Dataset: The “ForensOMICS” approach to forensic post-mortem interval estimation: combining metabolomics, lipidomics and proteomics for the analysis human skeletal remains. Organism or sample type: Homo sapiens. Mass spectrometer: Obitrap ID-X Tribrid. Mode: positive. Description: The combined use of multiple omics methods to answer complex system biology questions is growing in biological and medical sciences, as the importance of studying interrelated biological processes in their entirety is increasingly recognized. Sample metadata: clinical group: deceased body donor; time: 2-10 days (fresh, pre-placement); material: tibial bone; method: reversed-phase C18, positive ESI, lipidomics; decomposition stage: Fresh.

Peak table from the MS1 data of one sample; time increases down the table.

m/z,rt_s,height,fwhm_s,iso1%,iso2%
1019.7548,288,5.2e5,9,-,-
728.6055,289,2.2e6,7,45,-
854.6359,289,1.3e6,7,43,-
880.6523,289,1.3e6,7,41,-
795.6191,289,1.1e6,9,-,-
850.6420,289,1.1e6,10,64,-
942.7247,289,1.0e6,8,-,-
734.5640,289,9.7e5,8,-,-
825.6294,289,8.3e5,8,-,-
766.5849,289,7.9e5,9,55,-
619.4412,289,7.8e5,5,60,-
828.6202,289,7.7e5,8,70,-
830.6343,289,7.4e5,9,39,-
1013.6925,289,7.1e5,5,-,-
707.4943,289,6.6e5,7,-,-
859.5918,289,6.6e5,7,-,-
857.6561,289,6.4e5,9,-,-
783.6190,289,6.4e5,10,-,-
441.2994,289,6.3e5,5,-,-
800.6251,289,6.1e5,10,68,-
759.5798,289,5.2e5,8,-,-
803.5655,289,5.1e5,7,-,-
675.5187,289,1.1e6,7,41,-
531.3887,289,1.1e6,4,42,-
663.4661,289,5.9e5,6,54,-
653.4774,289,5.4e5,6,-,-
561.3990,289,5.3e5,6,-,-
487.3626,290,1.2e6,4,-,-
575.4147,290,8.8e5,4,-,-
383.3329,290,8.8e5,5,-,-
975.7260,290,8.6e5,9,-,-
640.5166,290,8.2e5,6,32,-
773.5557,290,7.8e5,7,64,-
870.6669,290,7.7e5,10,-,-
894.6677,290,6.5e5,8,82,-
517.3730,290,6.3e5,4,-,-
915.6941,290,6.0e5,9,-,-
946.7004,290,5.4e5,10,-,-
922.6985,290,5.2e5,11,87,-
877.6413,290,5.2e5,7,-,-
990.7258,290,5.1e5,9,-,-
817.5817,290,3.5e6,8,53,-
836.6266,290,3.3e6,7,56,-
968.7411,290,2.7e6,8,62,-
864.6580,290,2.4e6,7,51,-
999.7136,290,2.4e6,6,61,-
815.5664,290,2.0e6,8,41,-
733.5608,290,2.0e6,8,-,-
631.4939,290,1.9e6,6,38,-
841.5816,290,1.8e6,6,55,-
605.4788,290,1.7e6,6,42,-
950.7302,290,1.7e6,9,65,-
973.6991,290,1.7e6,5,26,-
985.7360,290,1.7e6,9,74,-
970.7552,290,1.7e6,9,54,25
655.4929,290,1.7e6,6,43,-
959.7214,290,1.6e6,7,-,-
872.6836,290,1.6e6,7,54,-
799.5679,290,1.5e6,8,38,-
954.7609,290,1.5e6,9,55,-
826.6416,290,1.5e6,11,66,-
898.6991,290,1.5e6,8,74,-
814.6386,290,1.4e6,9,35,-
824.6261,290,1.4e6,9,-,-
926.7301,290,1.4e6,10,54,28
984.7321,290,1.3e6,8,-,-
983.7192,290,1.3e6,9,-,-
966.7240,290,1.2e6,9,80,-
957.7038,290,1.2e6,9,47,-
627.4615,290,1.1e6,5,-,-
1010.7507,290,1.1e6,9,63,-
647.4876,290,1.1e6,5,41,-
896.6830,290,1.1e6,10,58,-
443.3366,290,1.1e6,5,-,-
782.6161,290,1.1e6,10,-,-
878.6410,290,1.1e6,6,-,-
628.4651,290,9.7e5,6,-,-
924.7143,290,9.7e5,9,57,-
931.6884,290,9.4e5,6,-,-
903.6566,290,9.2e5,6,45,-
965.7115,290,9.2e5,9,-,-
857.6071,290,9.1e5,7,-,-
649.5036,290,9.1e5,7,36,-
989.6914,290,8.8e5,7,-,-
1015.7054,290,8.8e5,6,-,-
792.6013,290,8.8e5,9,40,-
981.7029,290,8.6e5,6,89,-
861.6076,290,8.4e5,7,-,-
955.6873,290,8.4e5,5,-,-
997.6980,290,8.3e5,8,62,-
884.6833,290,8.3e5,11,44,-
829.5812,290,8.2e5,7,-,-
831.5976,290,8.0e5,7,-,-
1009.7391,290,7.7e5,8,-,-
991.7136,290,7.6e5,6,-,-
882.6669,290,7.4e5,11,-,-
940.7083,290,7.4e5,9,-,-
473.3469,290,7.4e5,5,-,-
809.6350,290,7.3e5,9,-,-
943.7286,290,7.0e5,8,31,-
953.6717,290,7.0e5,6,-,-
804.6064,290,6.8e5,4,-,-
971.6808,290,6.8e5,8,-,-
784.6312,290,6.4e5,14,58,-
811.6513,290,6.4e5,10,-,-
901.6340,290,6.3e5,9,-,-
1003.7560,290,6.1e5,13,-,-
616.4967,290,6.0e5,5,-,-
945.6621,290,6.0e5,6,-,-
775.5721,290,5.9e5,5,-,-
621.4724,290,5.9e5,5,-,-
429.3203,290,5.9e5,6,-,-
784.5941,290,5.7e5,9,-,-
805.5809,290,5.7e5,9,-,-
916.7016,290,5.7e5,8,-,-
963.6894,290,5.6e5,5,-,-
910.7350,290,5.6e5,12,65,-
972.7155,290,5.4e5,9,-,-
848.6289,290,5.3e5,10,-,-
399.3100,290,5.2e5,6,-,-
786.6091,290,5.1e5,8,-,-
869.6554,290,5.1e5,9,-,-
787.5717,290,5.1e5,5,-,-
1027.7494,290,5.0e5,9,99,-
866.6730,291,3.1e6,7,53,23
492.4069,291,5.9e5,5,-,-
520.4379,291,5.4e5,6,40,-
1022.7884,292,2.2e6,9,66,32
698.5943,295,1.2e6,8,35,-
508.4376,296,2.9e6,5,33,-
463.3801,296,1.1e6,5,-,-
568.4025,303,5.3e5,14,-,-
616.5161,305,5.1e5,15,-,-
644.5469,307,6.7e5,14,-,-
703.5424,308,7.7e5,18,-,-
1007.7970,309,1.0e6,24,-,-
858.1030,309,7.7e5,12,-,-
850.2532,313,1.1e6,5,84,61
510.4383,313,8.5e5,5,-,-
880.2835,313,7.3e5,3,-,-
878.2844,313,6.5e5,4,72,-
1005.7339,315,5.8e5,5,52,-
852.6573,318,1.7e6,34,-,-
628.5521,318,1.6e6,14,38,-
986.7449,318,6.7e5,6,-,-
846.6484,318,6.4e5,26,-,-
547.4739,318,5.3e5,9,-,-
573.4895,319,9.4e5,11,53,-
581.4792,319,5.4e5,6,-,-
507.4062,321,7.2e5,7,-,-
647.4877,321,6.0e5,9,55,-
642.5324,322,2.9e6,11,43,14
655.5723,322,1.9e6,18,-,-
513.3888,322,1.0e6,10,57,-
853.6605,322,1.0e6,19,-,-
786.6111,322,8.4e5,15,75,-
880.1165,322,7.9e5,5,-,-
923.6406,322,5.7e5,3,-,-
902.1293,322,5.6e5,7,57,-
624.5217,323,1.1e6,13,46,-
472.4382,326,5.7e5,6,-,-
673.5024,327,1.2e6,14,52,-
878.6733,328,1.4e6,17,66,-
533.4221,328,7.3e5,9,44,-
591.5003,331,2.8e6,13,41,-
656.5770,331,5.9e5,17,-,-
554.4649,331,5.6e5,6,-,-
904.6922,331,1.8e6,15,-,-
876.6605,331,1.1e6,34,-,-
1124.8277,331,9.0e5,3,67,-
769.6036,331,6.7e5,15,-,-
824.6259,331,6.1e5,8,-,-
1140.8228,332,5.4e5,3,-,-
1025.8086,332,5.4e5,14,52,-
657.5087,333,7.7e5,12,-,-
617.5160,335,3.4e6,13,-,-
431.3538,335,2.2e6,6,33,-
877.6626,335,5.5e5,30,-,-
681.5879,336,2.4e6,10,-,-
975.7331,337,1.2e6,7,-,-
1018.7574,337,6.7e5,7,-,-
607.4953,338,2.0e6,12,48,-
770.6156,338,1.7e6,15,-,-
618.5195,338,1.5e6,13,29,-
589.4848,338,1.3e6,9,-,-
712.5106,338,8.3e5,23,-,-
629.4748,338,7.8e5,13,-,-
682.5919,338,7.4e5,11,-,-
579.4281,341,1.8e6,48,-,-
568.4030,341,6.3e5,6,-,-
621.7726,341,5.9e5,8,-,-
607.4316,341,5.5e5,5,-,-
840.6564,342,3.5e6,30,-,-
1061.8103,342,2.9e6,2,56,38
711.5075,342,2.3e6,26,-,-
1083.7925,342,2.3e6,2,82,-
733.5205,342,2.2e6,22,-,-
677.5613,342,2.1e6,4,-,-
974.7314,342,2.0e6,26,-,-
604.4989,342,2.0e6,5,42,-
